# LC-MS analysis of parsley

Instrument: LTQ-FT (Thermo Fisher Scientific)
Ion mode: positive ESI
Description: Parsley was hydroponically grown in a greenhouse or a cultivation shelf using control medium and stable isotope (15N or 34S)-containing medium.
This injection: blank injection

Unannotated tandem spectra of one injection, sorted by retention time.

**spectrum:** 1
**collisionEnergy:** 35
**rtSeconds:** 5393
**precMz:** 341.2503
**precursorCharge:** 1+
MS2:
<122.9834, 2>
<247.2638, 4>
<249.0163, 3>
<301.1296, 5>
<307.2530, 10>
<325.1592, 100>
<326.0531, 3>

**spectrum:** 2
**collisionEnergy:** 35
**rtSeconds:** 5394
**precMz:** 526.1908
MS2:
<163.1476, 10>
<181.0333, 14>
<199.0051, 9>
<209.0750, 9>
<232.2784, 9>
<236.1297, 12>
<237.1342, 8>
<263.2734, 9>
<276.0707, 15>
<277.2900, 10>
<282.9357, 8>
<292.9464, 13>
<312.2022, 9>
<317.0285, 12>
<327.0701, 27>
<335.3010, 11>
<338.6829, 9>
<339.4026, 12>
<351.3967, 10>
<353.7334, 9>
<371.2939, 10>
<372.8391, 11>
<384.3181, 13>
<395.2366, 9>
<405.1411, 7>
<406.1430, 15>
<420.4052, 8>
<448.3950, 7>
<465.4197, 18>
<466.3385, 16>
<467.1228, 9>
<477.1467, 35>
<479.3763, 19>
<490.8532, 20>
<506.3089, 8>
<508.5618, 100>

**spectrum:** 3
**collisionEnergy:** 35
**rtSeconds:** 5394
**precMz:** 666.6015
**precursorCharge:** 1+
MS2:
<199.0087, 5>
<248.7760, 4>
<318.3663, 5>
<325.1335, 7>
<336.7390, 5>
<391.0640, 4>
<402.4200, 17>
<403.1436, 3>
<404.1439, 5>
<412.2424, 6>
<422.4999, 13>
<436.0968, 4>
<443.5181, 7>
<478.0869, 11>
<481.3177, 10>
<482.4731, 7>
<494.0247, 4>
<518.5741, 5>
<550.4590, 14>
<564.5021, 8>
<586.6140, 4>
<592.4746, 18>
<606.4996, 17>
<607.5041, 9>
<609.3315, 10>
<610.1221, 10>
<617.3397, 8>
<620.4257, 5>
<621.2255, 6>
<624.5543, 9>
<631.2119, 6>
<632.4647, 8>
<635.5877, 3>
<646.8941, 5>
<648.4182, 100>
<649.6006, 5>

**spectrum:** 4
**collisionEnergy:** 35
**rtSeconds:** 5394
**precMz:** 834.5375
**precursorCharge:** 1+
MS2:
<252.9651, 5>
<311.1699, 7>
<313.3554, 65>
<335.3198, 60>
<338.0594, 6>
<363.3419, 7>
<364.2645, 10>
<429.3143, 8>
<454.3085, 6>
<455.5387, 4>
<487.0112, 8>
<494.3224, 5>
<506.8109, 5>
<518.2712, 8>
<532.4363, 10>
<539.1259, 25>
<554.5312, 4>
<555.2933, 11>
<561.1157, 41>
<564.2195, 9>
<573.5589, 81>
<574.5418, 4>
<591.3761, 100>
<614.2128, 4>
<645.4954, 5>
<663.4090, 7>
<666.2475, 6>
<681.3712, 7>
<718.2343, 5>
<729.9774, 5>
<731.4961, 4>
<776.2748, 5>
<781.5240, 6>
<799.5218, 43>
<816.5059, 49>
<817.3480, 64>

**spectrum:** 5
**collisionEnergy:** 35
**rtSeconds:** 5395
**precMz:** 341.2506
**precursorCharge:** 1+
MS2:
<121.1424, 2>
<135.0861, 3>
<156.9534, 2>
<169.1193, 3>
<172.9698, 2>
<187.0036, 2>
<295.2968, 2>
<305.2606, 4>
<313.3898, 2>
<323.2508, 100>

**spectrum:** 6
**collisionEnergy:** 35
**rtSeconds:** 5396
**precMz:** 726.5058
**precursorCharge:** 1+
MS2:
<237.0924, 12>
<266.1853, 8>
<268.1887, 7>
<279.2278, 7>
<370.4251, 8>
<410.2637, 7>
<411.3418, 8>
<425.1987, 13>
<426.4040, 12>
<439.4916, 10>
<440.3870, 10>
<457.0471, 13>
<487.4344, 8>
<508.1891, 9>
<527.3239, 7>
<528.0145, 20>
<536.2794, 12>
<539.0596, 9>
<541.5419, 12>
<580.4593, 8>
<597.4712, 100>
<599.4791, 9>
<606.6227, 11>
<625.8726, 8>
<646.8117, 20>
<649.2148, 11>
<652.8367, 6>
<655.1011, 10>
<663.5305, 12>
<665.9547, 22>
<673.1111, 26>
<678.2554, 6>
<680.7509, 18>
<695.4468, 15>
<708.4372, 49>
<709.2366, 58>

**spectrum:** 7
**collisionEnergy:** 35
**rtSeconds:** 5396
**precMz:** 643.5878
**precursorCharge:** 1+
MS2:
<211.1761, 34>
<300.2987, 58>
<306.2142, 29>
<323.1810, 20>
<333.1909, 20>
<338.0524, 24>
<348.3397, 20>
<351.2052, 20>
<414.4371, 21>
<420.3084, 35>
<435.2983, 27>
<438.5165, 22>
<463.4728, 20>
<471.4872, 19>
<484.8048, 22>
<491.3871, 23>
<496.5372, 29>
<511.0483, 20>
<512.2193, 39>
<520.6530, 37>
<539.4045, 23>
<554.2509, 18>
<557.5992, 61>
<567.1813, 40>
<568.5607, 35>
<575.4120, 20>
<581.5331, 24>
<585.3262, 25>
<587.4641, 27>
<591.2755, 36>
<595.0850, 25>
<601.1362, 27>
<609.0297, 100>
<611.3834, 21>
<626.0662, 93>
<627.1113, 32>

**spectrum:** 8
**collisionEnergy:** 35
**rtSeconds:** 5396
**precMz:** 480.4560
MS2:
<138.9359, 7>
<194.9188, 7>
<209.1138, 10>
<219.1162, 17>
<223.2204, 8>
<225.1085, 8>
<231.1220, 9>
<236.1877, 16>
<249.1879, 11>
<262.2593, 17>
<296.2530, 7>
<305.2686, 16>
<326.3301, 13>
<334.2760, 12>
<346.2357, 7>
<357.0390, 8>
<371.0283, 9>
<374.2982, 17>
<375.3023, 9>
<392.3395, 10>
<404.3921, 15>
<407.3850, 22>
<418.4303, 10>
<419.2741, 31>
<420.3029, 42>
<430.8733, 9>
<433.4252, 9>
<434.2004, 6>
<436.0888, 7>
<439.1476, 10>
<442.0975, 11>
<445.4295, 7>
<451.4711, 10>
<452.3110, 7>
<462.4185, 100>
<463.2960, 35>

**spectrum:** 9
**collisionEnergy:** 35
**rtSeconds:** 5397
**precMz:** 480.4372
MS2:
<175.2137, 12>
<192.9765, 8>
<250.2212, 11>
<252.9829, 7>
<266.2612, 7>
<269.1225, 10>
<278.3083, 6>
<280.1710, 11>
<320.1769, 13>
<322.2305, 9>
<334.8069, 11>
<371.2448, 7>
<377.1450, 6>
<391.4625, 18>
<393.3659, 36>
<400.1391, 7>
<406.6815, 16>
<414.1229, 8>
<418.6529, 7>
<420.1614, 25>
<421.2139, 32>
<423.2769, 18>
<424.2125, 10>
<431.4269, 12>
<435.2689, 8>
<439.1048, 6>
<439.7338, 10>
<442.3645, 7>
<444.2162, 17>
<444.8839, 26>
<445.4999, 7>
<449.3554, 9>
<452.2902, 9>
<453.0935, 17>
<461.9890, 100>
<463.0085, 50>

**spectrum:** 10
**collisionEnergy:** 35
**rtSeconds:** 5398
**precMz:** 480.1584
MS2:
<151.0937, 25>
<157.0706, 20>
<163.1072, 17>
<204.9339, 13>
<223.0023, 21>
<237.2507, 22>
<249.2726, 29>
<251.1043, 28>
<252.2425, 12>
<280.2335, 18>
<308.2578, 20>
<308.8874, 14>
<321.2679, 11>
<347.3449, 11>
<350.3470, 11>
<361.1530, 11>
<365.7393, 15>
<367.3404, 13>
<378.3309, 21>
<391.9614, 35>
<402.4168, 17>
<406.1724, 13>
<417.4875, 11>
<419.3791, 44>
<420.2793, 47>
<421.2055, 54>
<422.3112, 33>
<424.4463, 19>
<427.4214, 39>
<430.9696, 18>
<434.2129, 14>
<436.4349, 11>
<449.3670, 21>
<461.3355, 76>
<462.3384, 100>
<463.2918, 18>

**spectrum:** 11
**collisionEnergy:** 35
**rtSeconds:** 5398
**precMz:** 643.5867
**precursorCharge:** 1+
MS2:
<230.8153, 11>
<241.0594, 14>
<267.1687, 13>
<275.1273, 16>
<280.9733, 12>
<295.1721, 13>
<300.8984, 10>
<338.7323, 10>
<349.2484, 10>
<354.2295, 19>
<377.1337, 10>
<391.2916, 9>
<422.4732, 27>
<425.0696, 9>
<451.2825, 13>
<453.3563, 12>
<454.3374, 13>
<471.3808, 22>
<473.5804, 16>
<507.0629, 9>
<513.5314, 10>
<530.0737, 7>
<554.0342, 17>
<556.4760, 16>
<570.2935, 11>
<577.3362, 25>
<583.5856, 11>
<584.8135, 8>
<590.6418, 13>
<595.1495, 16>
<609.3544, 10>
<613.1568, 14>
<616.9543, 13>
<625.8948, 8>
<626.7159, 100>
<627.6118, 12>

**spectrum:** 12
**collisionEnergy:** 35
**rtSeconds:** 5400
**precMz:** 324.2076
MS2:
<212.0974, 3>
<268.1740, 100>
<306.1082, 2>

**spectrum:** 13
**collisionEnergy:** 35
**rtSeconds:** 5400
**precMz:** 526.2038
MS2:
<165.1288, 13>
<201.0902, 28>
<239.2890, 13>
<242.2655, 12>
<250.2924, 12>
<252.3084, 16>
<255.2842, 27>
<277.2831, 16>
<286.8548, 20>
<297.1022, 18>
<320.2418, 10>
<321.1063, 13>
<327.1383, 45>
<335.2636, 21>
<350.2385, 24>
<353.1271, 21>
<354.0914, 12>
<385.7803, 19>
<405.3156, 21>
<413.4346, 16>
<425.2398, 14>
<433.2446, 28>
<438.3471, 15>
<450.0850, 13>
<461.0740, 17>
<465.1654, 71>
<466.3604, 10>
<469.8314, 17>
<477.1634, 11>
<481.0466, 33>
<485.2145, 17>
<490.8303, 66>
<498.3845, 17>
<507.4539, 52>
<508.3687, 100>
<509.3079, 51>

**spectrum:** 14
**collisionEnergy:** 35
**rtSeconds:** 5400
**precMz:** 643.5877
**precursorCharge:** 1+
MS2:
<221.0049, 7>
<226.1277, 7>
<235.1323, 15>
<253.2186, 8>
<264.9255, 18>
<272.1912, 6>
<292.7272, 7>
<299.7491, 20>
<324.0734, 14>
<369.0422, 12>
<373.2915, 7>
<378.1895, 7>
<393.8724, 9>
<436.1577, 6>
<456.2794, 7>
<515.2594, 7>
<517.1054, 11>
<533.2737, 12>
<539.4000, 13>
<541.2896, 11>
<544.4935, 7>
<553.6541, 9>
<559.3682, 8>
<565.3497, 7>
<570.1653, 17>
<572.2818, 14>
<573.4626, 17>
<581.4726, 8>
<584.3157, 6>
<591.0197, 21>
<595.4645, 19>
<601.5147, 12>
<608.3629, 12>
<609.3143, 18>
<626.2582, 17>
<627.1024, 100>

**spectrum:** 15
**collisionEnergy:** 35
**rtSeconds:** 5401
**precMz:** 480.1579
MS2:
<183.1950, 7>
<211.8216, 9>
<233.7844, 13>
<241.0107, 11>
<242.7729, 7>
<255.3150, 10>
<262.8901, 6>
<265.9255, 7>
<280.2335, 14>
<304.1813, 11>
<321.3716, 16>
<323.1963, 20>
<336.8932, 20>
<350.3534, 15>
<362.9122, 8>
<364.0826, 15>
<365.3294, 12>
<381.9027, 11>
<391.3664, 37>
<393.4464, 12>
<401.2510, 9>
<406.3396, 6>
<407.4675, 17>
<417.4863, 6>
<419.3559, 47>
<420.3594, 22>
<421.4073, 29>
<422.1509, 14>
<425.7912, 18>
<433.3979, 8>
<434.5325, 11>
<443.8781, 8>
<461.4345, 100>
<462.2592, 55>
<462.8697, 12>
<468.0195, 17>

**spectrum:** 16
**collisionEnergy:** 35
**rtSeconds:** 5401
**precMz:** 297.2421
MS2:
<95.0774, 2>
<110.9072, 2>
<125.0494, 2>
<137.0950, 2>
<138.9870, 2>
<144.9179, 3>
<151.0534, 3>
<153.1374, 2>
<165.1481, 3>
<170.1531, 4>
<171.1609, 4>
<181.0500, 3>
<183.0273, 2>
<195.2282, 2>
<196.9153, 3>
<209.0693, 5>
<211.0008, 3>
<223.1579, 5>
<233.0940, 5>
<239.0475, 8>
<243.2203, 7>
<244.2135, 3>
<250.9943, 4>
<253.2867, 3>
<261.1581, 15>
<262.1116, 5>
<279.1617, 100>
<280.2460, 75>

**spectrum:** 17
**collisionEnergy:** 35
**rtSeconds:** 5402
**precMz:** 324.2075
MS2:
<211.8878, 3>
<268.1648, 100>

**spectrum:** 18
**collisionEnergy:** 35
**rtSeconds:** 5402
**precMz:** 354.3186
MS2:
<295.1979, 13>
<312.7390, 18>
<313.3415, 100>
<326.3962, 3>
<331.0489, 49>
<336.2773, 60>

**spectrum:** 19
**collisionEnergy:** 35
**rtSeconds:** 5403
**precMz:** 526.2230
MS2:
<155.1511, 11>
<181.0702, 43>
<204.9641, 15>
<273.2302, 10>
<294.2409, 13>
<315.1794, 17>
<321.2017, 39>
<351.1392, 39>
<361.2038, 14>
<367.4229, 22>
<404.4036, 18>
<406.0694, 24>
<407.2892, 15>
<409.3007, 13>
<422.2308, 46>
<433.2161, 12>
<438.2681, 25>
<447.1391, 21>
<448.7388, 45>
<450.1562, 23>
<452.3331, 18>
<454.0905, 14>
<459.2283, 22>
<460.7140, 21>
<466.2797, 77>
<472.5333, 14>
<475.2654, 17>
<478.1546, 17>
<479.1639, 10>
<480.3382, 13>
<481.1412, 11>
<489.3510, 21>
<507.3382, 35>
<508.4777, 68>
<509.3611, 100>
<517.1458, 10>

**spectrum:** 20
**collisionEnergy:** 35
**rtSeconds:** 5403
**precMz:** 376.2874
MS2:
<108.8967, 11>
<113.0040, 9>
<139.0341, 9>
<157.0184, 24>
<159.1415, 4>
<167.2001, 9>
<176.0697, 11>
<182.8470, 4>
<215.0567, 7>
<219.0252, 5>
<222.2682, 6>
<223.1169, 8>
<227.1751, 6>
<228.0804, 6>
<239.1810, 7>
<245.2247, 16>
<248.2906, 8>
<251.2481, 19>
<260.2159, 5>
<262.2921, 11>
<288.0948, 7>
<301.2158, 6>
<303.2791, 16>
<312.1909, 10>
<314.2628, 8>
<318.2288, 40>
<319.1677, 4>
<325.0602, 12>
<329.7513, 8>
<334.2267, 10>
<340.9595, 79>
<345.0810, 23>
<358.3175, 100>
<359.1147, 77>
<367.2995, 28>

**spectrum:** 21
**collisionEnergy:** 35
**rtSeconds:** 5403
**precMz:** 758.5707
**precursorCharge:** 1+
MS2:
<237.0167, 13>
<248.8633, 18>
<252.0141, 12>
<281.0860, 17>
<296.1321, 25>
<309.0751, 21>
<311.2915, 24>
<315.2503, 20>
<321.0346, 24>
<351.2194, 22>
<354.2011, 29>
<371.4126, 14>
<395.4427, 24>
<461.2094, 12>
<478.3024, 18>
<485.2886, 11>
<496.1411, 18>
<501.2963, 16>
<503.0057, 54>
<514.5883, 17>
<524.7256, 30>
<535.3409, 15>
<551.3884, 18>
<562.3810, 16>
<567.2632, 17>
<624.5450, 24>
<629.2943, 41>
<651.8586, 24>
<670.1987, 21>
<684.3102, 12>
<691.9487, 30>
<695.4022, 25>
<698.2731, 33>
<716.7689, 26>
<722.6990, 14>
<740.4775, 100>

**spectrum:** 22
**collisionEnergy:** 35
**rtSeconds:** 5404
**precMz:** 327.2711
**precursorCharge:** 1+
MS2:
<123.1011, 4>
<131.1281, 3>
<137.0108, 4>
<157.0215, 3>
<171.0899, 5>
<174.9795, 2>
<176.8744, 6>
<180.9171, 3>
<183.0101, 4>
<185.0411, 2>
<197.0779, 4>
<199.0593, 3>
<211.0540, 3>
<213.1074, 5>
<215.0913, 3>
<228.8899, 4>
<250.9804, 17>
<252.8929, 17>
<255.2231, 22>
<269.2228, 3>
<283.0164, 5>
<287.8783, 3>
<293.1762, 5>
<297.2428, 9>
<298.1485, 4>
<311.1928, 100>
<312.0308, 2>

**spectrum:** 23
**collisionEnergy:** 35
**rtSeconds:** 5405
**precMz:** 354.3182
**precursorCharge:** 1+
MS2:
<260.0940, 2>
<295.1745, 7>
<313.2363, 100>
<331.0554, 34>
<336.2352, 69>
<337.2519, 4>

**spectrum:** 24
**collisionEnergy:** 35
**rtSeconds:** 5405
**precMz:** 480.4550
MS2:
<187.0668, 15>
<196.9113, 9>
<209.2153, 14>
<221.0478, 7>
<227.2466, 9>
<242.1739, 14>
<252.2421, 8>
<277.2002, 7>
<289.1402, 12>
<307.3204, 9>
<310.2887, 10>
<313.2554, 16>
<322.2422, 10>
<328.6597, 9>
<333.2431, 10>
<340.0662, 10>
<349.2447, 8>
<360.2209, 7>
<392.2741, 12>
<393.3468, 34>
<398.2705, 15>
<402.1487, 8>
<402.8880, 8>
<409.3685, 18>
<418.1827, 8>
<419.2873, 11>
<421.3654, 15>
<422.2641, 24>
<424.0015, 16>
<443.7348, 8>
<444.4942, 29>
<449.2358, 14>
<462.3306, 100>
<463.1850, 28>
<471.1660, 23>
<471.8791, 10>

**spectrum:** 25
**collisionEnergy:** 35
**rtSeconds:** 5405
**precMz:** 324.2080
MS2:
<212.0425, 4>
<268.1301, 100>
<306.2271, 2>

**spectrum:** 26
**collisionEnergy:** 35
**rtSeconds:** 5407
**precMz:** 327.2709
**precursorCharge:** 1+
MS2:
<122.9775, 4>
<131.0124, 4>
<137.0382, 3>
<143.1411, 2>
<157.1049, 2>
<174.9221, 2>
<181.0859, 5>
<183.0456, 3>
<187.1309, 2>
<197.0766, 2>
<229.2122, 3>
<250.9590, 11>
<252.9342, 14>
<255.1426, 12>
<287.9275, 3>
<293.1425, 4>
<297.3727, 6>
<301.3080, 3>
<310.0933, 4>
<311.1879, 100>
<315.0489, 2>
<319.6569, 2>

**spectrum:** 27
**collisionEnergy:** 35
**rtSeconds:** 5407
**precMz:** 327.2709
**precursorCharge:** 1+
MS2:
<111.0340, 2>
<128.9757, 3>
<130.0059, 3>
<143.0302, 3>
<144.1016, 3>
<213.0875, 4>
<213.9904, 4>
<228.1902, 3>
<249.2634, 3>
<268.0673, 3>
<282.2190, 3>
<292.2737, 8>
<297.1505, 9>
<300.1139, 4>
<310.1883, 100>
<311.2396, 3>

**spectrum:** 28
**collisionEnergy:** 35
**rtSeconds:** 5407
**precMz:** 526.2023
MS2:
<178.9580, 25>
<205.8477, 21>
<243.2245, 13>
<254.9918, 26>
<327.0828, 37>
<333.9183, 26>
<337.3248, 35>
<351.3019, 41>
<365.2267, 14>
<368.3508, 18>
<378.1733, 24>
<387.3328, 27>
<391.4188, 14>
<393.2736, 34>
<396.3398, 32>
<398.4828, 24>
<425.1882, 29>
<434.8575, 24>
<436.2932, 15>
<437.3508, 59>
<438.1642, 21>
<449.5240, 22>
<451.3368, 45>
<452.0845, 23>
<464.8222, 31>
<466.5208, 51>
<468.4344, 13>
<475.9938, 18>
<477.2386, 19>
<479.5356, 18>
<480.3586, 19>
<482.0536, 16>
<490.2665, 96>
<507.4536, 100>
<508.4496, 83>
<509.1904, 89>

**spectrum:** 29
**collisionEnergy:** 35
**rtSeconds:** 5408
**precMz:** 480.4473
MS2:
<156.9101, 7>
<164.9059, 7>
<194.9868, 9>
<196.8976, 12>
<235.0095, 14>
<236.0968, 7>
<252.1742, 11>
<253.0282, 14>
<257.2679, 8>
<266.0191, 11>
<279.9941, 12>
<309.3370, 9>
<319.2096, 8>
<321.1150, 11>
<333.3893, 7>
<337.3354, 26>
<367.3181, 16>
<376.2509, 17>
<381.9294, 9>
<384.0527, 11>
<393.3899, 15>
<397.1113, 6>
<404.0524, 6>
<405.7490, 7>
<417.9330, 12>
<420.3206, 29>
<421.3795, 7>
<422.4666, 10>
<435.5128, 17>
<436.3560, 17>
<439.0484, 8>
<444.2714, 11>
<445.0208, 9>
<449.6995, 19>
<462.4665, 100>
<463.4275, 33>

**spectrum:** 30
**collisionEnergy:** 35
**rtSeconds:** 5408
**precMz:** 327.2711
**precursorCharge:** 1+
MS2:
<122.9801, 2>
<136.9517, 3>
<165.0672, 3>
<174.8326, 3>
<180.9845, 2>
<183.1231, 7>
<196.9523, 7>
<214.0927, 2>
<215.1330, 3>
<229.1786, 2>
<237.0534, 3>
<251.0330, 13>
<252.8738, 18>
<255.2294, 11>
<265.1748, 3>
<283.2351, 6>
<293.2440, 5>
<297.2468, 7>
<311.1971, 100>

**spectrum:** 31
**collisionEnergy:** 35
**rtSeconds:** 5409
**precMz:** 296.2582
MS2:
<169.9938, 8>
<210.1250, 2>
<243.2128, 7>
<261.1836, 15>
<279.2016, 100>

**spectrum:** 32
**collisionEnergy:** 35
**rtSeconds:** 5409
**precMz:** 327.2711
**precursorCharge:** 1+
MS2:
<111.1114, 2>
<112.0858, 2>
<128.9774, 4>
<129.9995, 3>
<143.0432, 3>
<214.1362, 4>
<228.0791, 4>
<242.1812, 2>
<249.2701, 3>
<250.2429, 7>
<268.1867, 3>
<279.0523, 2>
<282.2936, 4>
<292.3110, 3>
<297.0616, 7>
<300.2074, 4>
<310.2168, 100>
<311.0467, 4>

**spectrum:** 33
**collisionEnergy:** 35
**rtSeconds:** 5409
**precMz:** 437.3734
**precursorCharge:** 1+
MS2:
<349.3102, 2>
<367.3992, 8>
<377.3307, 4>
<379.2840, 5>
<384.3226, 20>
<385.4538, 9>
<391.2008, 2>
<401.3553, 3>
<402.3743, 81>
<403.4495, 4>
<419.3958, 100>
<420.4392, 55>

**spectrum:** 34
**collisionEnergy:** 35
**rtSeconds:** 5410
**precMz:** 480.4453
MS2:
<162.8398, 5>
<171.1227, 6>
<195.2223, 9>
<209.1096, 5>
<235.7939, 4>
<270.7842, 5>
<290.0287, 6>
<297.2851, 11>
<306.0399, 12>
<308.1618, 3>
<317.3149, 10>
<320.1574, 8>
<322.3105, 6>
<323.1869, 12>
<330.1821, 6>
<355.0095, 5>
<369.1777, 5>
<370.1840, 6>
<376.3978, 6>
<386.6513, 9>
<392.4417, 5>
<402.3499, 7>
<404.2817, 9>
<406.3415, 15>
<416.8651, 4>
<420.0419, 20>
<423.0963, 35>
<427.0334, 7>
<434.4295, 6>
<439.2266, 4>
<444.1620, 5>
<451.6964, 5>
<454.1275, 5>
<460.2162, 9>
<461.1441, 4>
<462.3069, 100>

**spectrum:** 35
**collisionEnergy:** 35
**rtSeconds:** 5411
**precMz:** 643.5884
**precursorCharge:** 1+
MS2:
<265.0312, 43>
<299.2666, 36>
<309.2291, 34>
<337.2196, 26>
<339.2852, 25>
<363.3246, 19>
<393.2866, 20>
<395.2588, 50>
<397.2921, 26>
<409.1147, 26>
<411.1545, 24>
<414.9228, 21>
<421.1533, 30>
<449.1792, 23>
<451.4532, 22>
<465.0906, 44>
<471.0974, 33>
<475.5829, 32>
<488.2889, 21>
<493.4387, 32>
<501.3497, 29>
<513.2729, 29>
<518.4113, 31>
<527.1121, 56>
<542.2886, 23>
<547.3759, 21>
<549.4953, 26>
<555.3648, 84>
<566.5215, 21>
<583.4263, 74>
<593.2740, 25>
<600.9461, 21>
<607.6489, 68>
<623.1400, 34>
<625.4266, 38>
<626.1750, 100>

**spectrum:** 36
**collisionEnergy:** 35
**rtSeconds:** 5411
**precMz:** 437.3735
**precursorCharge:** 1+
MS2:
<264.0431, 2>
<349.2649, 3>
<367.3041, 6>
<377.4259, 5>
<384.3225, 19>
<385.4318, 9>
<402.3472, 80>
<403.4396, 4>
<419.3843, 100>
<420.3763, 53>

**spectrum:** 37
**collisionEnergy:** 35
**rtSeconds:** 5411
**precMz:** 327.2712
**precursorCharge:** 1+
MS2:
<129.9158, 2>
<143.0572, 2>
<143.9769, 2>
<213.1473, 2>
<228.1457, 4>
<249.2836, 3>
<250.1145, 6>
<267.8957, 3>
<279.2957, 2>
<282.2583, 4>
<292.3169, 7>
<297.0716, 6>
<310.1332, 100>
<311.1221, 5>

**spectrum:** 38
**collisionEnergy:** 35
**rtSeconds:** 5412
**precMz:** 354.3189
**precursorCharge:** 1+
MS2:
<295.2132, 9>
<313.2279, 100>
<318.3217, 3>
<331.0118, 37>
<336.2943, 70>

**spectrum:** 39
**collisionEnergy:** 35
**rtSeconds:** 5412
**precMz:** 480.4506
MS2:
<156.1091, 10>
<170.1391, 12>
<197.1906, 10>
<209.1276, 13>
<307.1942, 8>
<307.9871, 18>
<309.1707, 32>
<310.1641, 22>
<311.7602, 11>
<324.3468, 10>
<326.3541, 22>
<332.9970, 10>
<335.1571, 8>
<352.2507, 12>
<363.4343, 8>
<366.4471, 9>
<367.2092, 28>
<372.9829, 10>
<375.3453, 18>
<380.2141, 27>
<392.2761, 18>
<399.3235, 11>
<407.4346, 8>
<409.1305, 8>
<417.1716, 38>
<419.2882, 12>
<420.2990, 56>
<422.4175, 31>
<423.2737, 22>
<435.3374, 8>
<436.1986, 22>
<438.3294, 14>
<445.0343, 18>
<462.3651, 100>
<463.3520, 30>
<471.0910, 11>

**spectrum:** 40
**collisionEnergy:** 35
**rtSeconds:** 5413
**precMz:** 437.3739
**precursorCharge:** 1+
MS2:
<367.2533, 6>
<377.3392, 2>
<384.2780, 20>
<385.4120, 12>
<402.3343, 76>
<403.4760, 3>
<419.3446, 100>
<420.4178, 59>
